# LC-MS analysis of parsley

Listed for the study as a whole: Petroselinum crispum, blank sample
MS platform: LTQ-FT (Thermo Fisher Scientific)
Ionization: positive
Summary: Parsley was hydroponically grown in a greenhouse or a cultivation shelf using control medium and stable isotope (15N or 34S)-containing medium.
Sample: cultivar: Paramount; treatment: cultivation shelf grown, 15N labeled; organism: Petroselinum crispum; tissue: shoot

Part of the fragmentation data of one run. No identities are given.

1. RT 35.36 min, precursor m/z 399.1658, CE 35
131.001  18
163.055  51
201.117  10
219.108  11
237.052  100
294.948  6
340.135  4
358.047  8
381.112  36

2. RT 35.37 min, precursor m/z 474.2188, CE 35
300.051  11
310.240  13
338.981  75
347.893  13
388.016  25
430.152  71
440.216  10
442.379  23
443.825  14
455.414  10
456.262  100
456.948  50

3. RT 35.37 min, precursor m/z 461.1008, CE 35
363.188  5
443.119  100

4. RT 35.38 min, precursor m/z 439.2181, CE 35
230.741  10
250.174  8
259.051  62
277.315  73
289.235  24
307.178  12
363.244  21
393.156  39
393.797  10
395.321  28
403.177  18
415.144  18
421.212  100
423.923  30

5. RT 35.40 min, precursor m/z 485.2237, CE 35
146.982  4
162.866  4
190.879  6
268.004  8
304.947  14
317.204  4
323.302  7
335.228  36
339.199  7
401.310  5
430.380  6
438.893  4
449.429  8
467.329  100

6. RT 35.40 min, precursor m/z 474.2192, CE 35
166.994  7
246.172  9
267.099  9
271.192  7
273.341  6
311.123  11
336.188  6
338.888  7
416.200  21
430.218  31
442.143  8
454.758  18
456.141  100
456.916  14

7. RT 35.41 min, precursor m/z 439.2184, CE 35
203.145  20
231.247  6
259.177  43
277.067  20
278.217  6
298.966  8
305.249  9
349.261  8
351.116  19
392.928  22
403.329  28
404.799  11
421.204  100
424.338  12

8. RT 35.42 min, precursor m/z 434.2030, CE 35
271.204  16
272.101  20
286.106  9
301.079  75
302.161  100
314.945  27
366.150  19
374.356  17
375.041  88
387.780  9
404.020  13
415.420  12
416.203  27
425.172  7

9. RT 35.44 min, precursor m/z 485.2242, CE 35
215.041  5
287.223  5
299.001  5
301.126  6
309.047  14
335.263  22
338.979  10
353.305  6
368.982  6
387.170  8
411.311  5
423.425  10
451.323  7
467.319  100

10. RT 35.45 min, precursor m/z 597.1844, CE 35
311.204  21
435.259  11
447.213  5
459.120  100
477.073  14
491.537  4
507.288  5
513.087  5
525.150  40
543.132  19
561.243  84
578.883  43
579.900  4

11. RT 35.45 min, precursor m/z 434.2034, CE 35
155.032  6
271.308  4
272.159  30
301.175  31
302.199  53
306.043  9
306.963  15
315.038  14
352.731  6
366.055  30
374.960  100
404.122  19
415.512  19
416.326  7

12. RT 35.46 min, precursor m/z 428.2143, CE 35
134.951  100
169.049  6
213.042  32
231.040  45
243.075  20
271.154  7
289.245  17
307.228  14
329.103  7
347.045  48
365.079  37
409.340  34
410.308  12
415.957  6

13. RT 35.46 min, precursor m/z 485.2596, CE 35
147.026  6
309.087  11
323.038  16
333.228  7
335.146  13
338.927  12
353.069  11
436.916  6
449.277  7
467.294  100
477.079  7

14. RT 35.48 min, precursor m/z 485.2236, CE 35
291.188  4
301.123  5
305.167  7
314.883  4
320.835  15
323.200  7
335.333  11
338.822  27
352.981  15
363.404  9
421.418  5
457.444  5
467.275  100
473.325  9

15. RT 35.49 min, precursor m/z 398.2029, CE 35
130.987  8
135.061  32
163.020  22
193.112  7
213.107  7
231.076  19
237.043  41
238.138  7
347.175  32
355.190  5
364.920  100
366.198  7
381.164  5
382.867  22

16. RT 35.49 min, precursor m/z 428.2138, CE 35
134.912  100
213.080  30
231.072  45
243.038  14
289.171  21
307.315  14
329.057  9
347.062  53
364.867  45
396.292  4
409.337  17

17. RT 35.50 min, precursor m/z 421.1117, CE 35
377.171  100

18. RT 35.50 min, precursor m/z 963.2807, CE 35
286.061  8
301.088  100
801.211  4

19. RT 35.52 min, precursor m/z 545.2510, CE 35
162.158  17
163.034  100

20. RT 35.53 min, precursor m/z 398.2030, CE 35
130.966  6
135.007  40
162.949  16
213.074  7
219.091  6
231.011  22
237.014  30
238.187  5
346.967  42
364.271  11
365.049  100
381.303  5
382.257  5
383.014  23

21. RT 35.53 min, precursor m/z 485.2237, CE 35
145.070  14
148.068  17
192.148  14
273.320  16
303.983  15
306.911  15
320.333  21
321.368  19
339.160  14
421.934  24
425.327  29
467.253  41
468.166  100
476.788  25

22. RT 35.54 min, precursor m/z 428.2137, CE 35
135.052  100
213.051  29
231.072  50
243.059  21
247.029  4
289.271  26
307.216  20
329.131  11
346.975  67
365.134  44
383.243  6
409.387  11
410.258  5

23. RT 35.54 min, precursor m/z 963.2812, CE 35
286.118  9
301.090  100
801.159  6

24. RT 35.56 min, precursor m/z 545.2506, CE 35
162.891  100

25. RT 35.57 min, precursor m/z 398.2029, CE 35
135.038  37
163.024  10
213.059  10
231.035  21
237.114  17
243.054  6
346.934  42
364.275  12
364.971  100
366.178  4
382.198  4
382.876  19

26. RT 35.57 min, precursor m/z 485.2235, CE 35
178.957  35
195.082  12
309.088  18
318.154  13
321.019  11
340.038  19
380.306  14
397.168  23
441.324  24
450.444  12
459.209  33
467.265  16
468.406  100
474.417  14

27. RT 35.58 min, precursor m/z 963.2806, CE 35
286.137  9
301.172  100
801.273  5

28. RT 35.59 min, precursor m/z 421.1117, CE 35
377.153  100

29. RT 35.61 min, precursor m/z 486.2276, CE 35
146.875  26
288.250  19
308.869  16
321.056  46
321.969  25
327.280  21
338.884  25
385.355  21
397.863  21
414.369  29
422.405  29
467.694  94
468.368  100
469.563  45

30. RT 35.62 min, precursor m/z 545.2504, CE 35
162.950  100

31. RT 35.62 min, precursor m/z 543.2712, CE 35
163.058  100
361.037  5
363.239  5
367.198  6
381.176  14
485.477  4
495.122  4
506.528  9
507.264  17
524.537  10
525.244  23

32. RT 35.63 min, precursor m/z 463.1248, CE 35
301.114  100

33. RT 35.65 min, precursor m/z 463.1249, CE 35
301.126  100

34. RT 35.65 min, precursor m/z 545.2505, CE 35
162.944  100

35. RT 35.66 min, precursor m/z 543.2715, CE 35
162.176  10
162.928  100
325.159  5
361.386  6
367.194  5
379.216  4
381.167  10
497.208  5
507.227  5
512.055  4
512.951  4
524.349  9
525.231  19

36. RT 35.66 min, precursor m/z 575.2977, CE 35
163.047  100
281.079  5
443.281  13
458.183  10
472.954  6
485.211  10
498.993  6
531.426  6
536.260  6
539.285  41
556.095  11
557.488  31
559.232  7
565.373  14

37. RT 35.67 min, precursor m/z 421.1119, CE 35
377.195  100

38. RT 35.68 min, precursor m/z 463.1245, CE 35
301.112  100

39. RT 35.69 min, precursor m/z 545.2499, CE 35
162.974  100

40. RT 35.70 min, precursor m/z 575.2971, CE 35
163.009  100
192.989  6
387.031  8
413.351  12
418.187  16
427.521  7
445.213  7
451.253  8
514.391  10
516.878  7
537.300  8
539.144  35
556.058  10
557.162  32

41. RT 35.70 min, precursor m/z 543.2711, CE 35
161.158  10
163.008  100
215.256  7
273.111  6
329.267  9
335.166  8
361.030  5
367.188  8
379.151  22
381.136  18
481.262  11
497.358  29
507.267  7
525.321  30

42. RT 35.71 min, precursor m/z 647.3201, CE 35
265.246  18
305.142  13
339.218  20
353.097  15
381.258  11
417.240  13
471.180  14
473.394  11
484.910  100
561.272  11
581.403  10
603.657  16
624.684  10
629.357  45

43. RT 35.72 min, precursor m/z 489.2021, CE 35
144.084  9
144.960  82
162.998  100
309.190  7
327.177  10
453.216  4
470.665  8
471.308  17

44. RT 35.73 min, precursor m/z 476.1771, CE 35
164.939  69
189.141  18
206.951  25
241.240  14
243.174  13
258.893  37
260.926  29
264.245  13
279.146  100
309.074  44
317.212  12
327.102  20
346.200  30
458.273  55

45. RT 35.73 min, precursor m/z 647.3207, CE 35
265.179  14
320.973  13
418.442  11
465.284  19
471.377  12
484.360  10
485.060  100
513.348  11
569.213  13
576.582  11
608.410  23
611.249  50
620.515  10
629.440  61

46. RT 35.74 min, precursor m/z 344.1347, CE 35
146.942  69
164.961  100
179.983  12
181.948  10
308.935  17

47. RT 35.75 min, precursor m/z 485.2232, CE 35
144.977  10
146.933  12
147.851  9
181.178  7
307.215  24
310.145  11
321.039  16
321.922  14
323.279  10
324.277  10
339.747  11
365.314  10
468.787  16
469.390  100

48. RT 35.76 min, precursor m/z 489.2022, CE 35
143.985  10
145.010  89
162.195  9
163.029  100
327.253  8
471.262  10

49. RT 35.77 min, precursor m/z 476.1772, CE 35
146.959  16
164.976  34
188.952  17
207.225  12
258.849  17
278.988  100
294.953  9
296.942  23
308.917  33
312.124  13
326.296  30
326.919  16
457.361  22
458.449  12

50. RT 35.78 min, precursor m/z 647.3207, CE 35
336.251  15
338.743  12
467.393  15
471.444  12
484.260  23
485.116  74
490.056  15
561.288  21
565.393  14
579.287  18
603.163  20
627.660  22
629.284  100
635.787  16

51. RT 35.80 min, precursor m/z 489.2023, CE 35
143.967  7
144.983  93
162.909  100

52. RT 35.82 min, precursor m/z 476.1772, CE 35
146.974  49
150.033  25
165.113  72
207.152  28
242.977  17
259.033  11
261.006  8
279.174  100
295.046  26
297.195  8
309.081  47
326.893  49
344.252  28
458.400  14

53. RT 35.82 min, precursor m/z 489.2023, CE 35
144.057  14
144.969  86
145.945  31
162.962  100
163.965  31
327.192  9

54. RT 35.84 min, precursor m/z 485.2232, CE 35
147.089  29
162.142  7
163.093  8
264.933  7
287.049  12
302.971  15
304.936  30
308.996  22
311.232  12
320.938  100
323.385  7
333.278  8
338.857  86
467.502  51

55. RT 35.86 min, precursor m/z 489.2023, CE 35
144.091  9
144.976  98
146.026  36
162.929  100
164.003  43
327.199  10
472.210  4

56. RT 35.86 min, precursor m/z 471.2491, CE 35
143.999  9
145.063  84
162.945  100
309.129  7
427.186  4
453.218  13

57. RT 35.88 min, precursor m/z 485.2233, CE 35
146.995  44
163.079  19
265.133  7
302.966  13
305.004  23
308.715  61
320.228  7
320.906  100
339.042  56
359.652  6
461.871  19
462.535  11
467.307  80
473.441  10

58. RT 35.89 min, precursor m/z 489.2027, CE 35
144.023  7
144.978  87
146.062  24
162.965  100
164.010  25
471.294  6

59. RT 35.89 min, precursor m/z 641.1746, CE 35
317.185  24
479.055  100

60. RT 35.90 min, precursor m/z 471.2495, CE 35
145.109  71
162.999  100
309.077  5
453.223  15

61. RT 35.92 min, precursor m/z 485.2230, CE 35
145.014  9
147.149  44
162.958  24
258.823  18
301.110  9
305.148  20
308.748  20
320.951  100
331.160  16
338.890  60
403.175  9
421.375  14
454.391  15
467.008  58

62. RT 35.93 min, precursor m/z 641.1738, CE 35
317.118  24
479.128  100

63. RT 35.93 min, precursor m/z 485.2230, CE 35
145.079  6
147.059  8
163.198  5
171.140  10
322.850  13
325.264  4
339.686  20
340.895  9
381.121  8
451.258  13
468.245  4
469.340  100

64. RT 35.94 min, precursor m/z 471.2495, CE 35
143.972  5
145.070  85
162.978  100
309.187  11
427.422  4
453.271  18

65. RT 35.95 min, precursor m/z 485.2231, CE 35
146.926  42
147.921  13
162.929  16
164.003  14
304.709  16
305.921  11
308.972  49
310.056  14
320.855  88
321.912  40
338.847  100
339.963  50
467.236  26
468.039  30

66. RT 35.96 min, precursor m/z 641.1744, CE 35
317.192  25
479.088  100

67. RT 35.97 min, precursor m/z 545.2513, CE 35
163.046  100
527.257  6

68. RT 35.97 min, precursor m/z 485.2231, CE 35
146.852  5
162.980  5
171.047  9
321.213  7
321.991  10
322.940  5
323.956  6
325.303  10
340.173  7
341.116  10
357.081  6
423.232  6
451.257  16
469.355  100

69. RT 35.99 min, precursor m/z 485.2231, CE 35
144.911  18
147.884  13
162.979  23
304.053  15
305.013  30
306.107  18
308.830  42
309.873  25
320.853  86
321.971  72
338.964  100
340.032  53
467.102  39
468.149  27

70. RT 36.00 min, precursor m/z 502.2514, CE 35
289.249  32
339.320  11
355.738  26
399.975  27
424.911  11
435.783  19
465.948  19
480.283  27
484.405  100
494.128  11

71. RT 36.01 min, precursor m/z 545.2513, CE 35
163.006  100
381.051  7
383.161  5
423.474  6
509.233  5
513.015  6
527.161  19

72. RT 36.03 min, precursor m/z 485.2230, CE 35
146.960  40
162.880  20
305.040  30
306.133  10
308.311  9
309.028  17
309.980  16
320.786  76
321.842  56
338.852  100
339.872  38
355.275  12
467.083  26
468.129  31

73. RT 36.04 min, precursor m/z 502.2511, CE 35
209.186  51
237.120  26
292.115  24
358.070  38
385.142  20
400.044  49
410.919  22
431.002  28
448.248  22
458.343  22
466.464  20
484.373  99
485.140  100
487.352  24

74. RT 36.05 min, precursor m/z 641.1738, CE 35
317.125  17
318.207  19
479.083  46
480.231  100

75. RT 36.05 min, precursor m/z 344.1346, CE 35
146.928  67
147.922  37
164.941  100
166.015  57
180.051  15
181.030  7
181.904  10
182.947  8
309.046  14
310.071  16
327.168  8

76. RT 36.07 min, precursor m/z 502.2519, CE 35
192.221  10
194.151  13
351.426  16
368.112  19
369.200  17
371.097  29
388.750  13
445.370  23
454.271  16
465.934  17
473.366  24
484.292  100
493.259  43

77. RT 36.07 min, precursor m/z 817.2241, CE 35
287.117  100

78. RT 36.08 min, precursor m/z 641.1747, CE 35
317.107  19
318.156  20
479.192  57
480.224  100
507.361  6
624.386  4

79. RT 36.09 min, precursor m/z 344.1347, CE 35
146.903  69
147.995  32
164.972  100
165.961  44
180.023  13
181.013  5
181.944  11
183.009  5
308.981  16
310.051  12
327.165  8

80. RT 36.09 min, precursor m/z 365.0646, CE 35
201.053  33
202.187  24
203.155  12
217.134  10
243.253  11
290.227  8
305.176  13
306.919  6
318.866  12
329.284  22
333.915  7
347.026  100
347.663  13
355.797  8

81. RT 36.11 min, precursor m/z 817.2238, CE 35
287.091  100

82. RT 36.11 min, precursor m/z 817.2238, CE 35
287.077  100
288.069  13

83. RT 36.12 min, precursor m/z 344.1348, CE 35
146.962  65
147.963  14
164.965  100
165.942  24
179.960  12
181.965  9
308.996  19
310.049  7
327.169  4

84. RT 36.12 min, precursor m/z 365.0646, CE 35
145.133  12
200.980  27
202.132  19
203.077  15
245.129  15
289.280  15
290.172  27
291.292  9
299.094  15
305.184  9
307.234  32
328.234  12
346.273  18
347.235  100

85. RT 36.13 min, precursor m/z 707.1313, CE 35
363.097  11
380.356  9
381.034  100
543.056  15
544.963  7

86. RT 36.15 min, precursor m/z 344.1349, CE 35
146.964  68
164.971  100
179.983  11
181.998  10
309.087  15

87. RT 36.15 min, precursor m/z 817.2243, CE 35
287.087  100

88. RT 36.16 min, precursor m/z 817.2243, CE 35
287.092  100
288.186  9

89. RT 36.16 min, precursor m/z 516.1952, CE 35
230.943  43
248.916  28
261.121  8
287.013  6
302.956  14
304.868  37
320.980  4
388.951  36
406.952  73
424.964  100

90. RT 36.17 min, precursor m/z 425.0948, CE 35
146.960  8
219.146  11
261.144  26
279.180  29
303.214  70
305.300  21
320.190  57
321.170  16
335.296  7
337.320  8
343.181  13
361.296  8
379.135  17
407.091  100

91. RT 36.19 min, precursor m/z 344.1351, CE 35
146.965  66
164.945  100
180.010  12
181.944  9
308.887  18
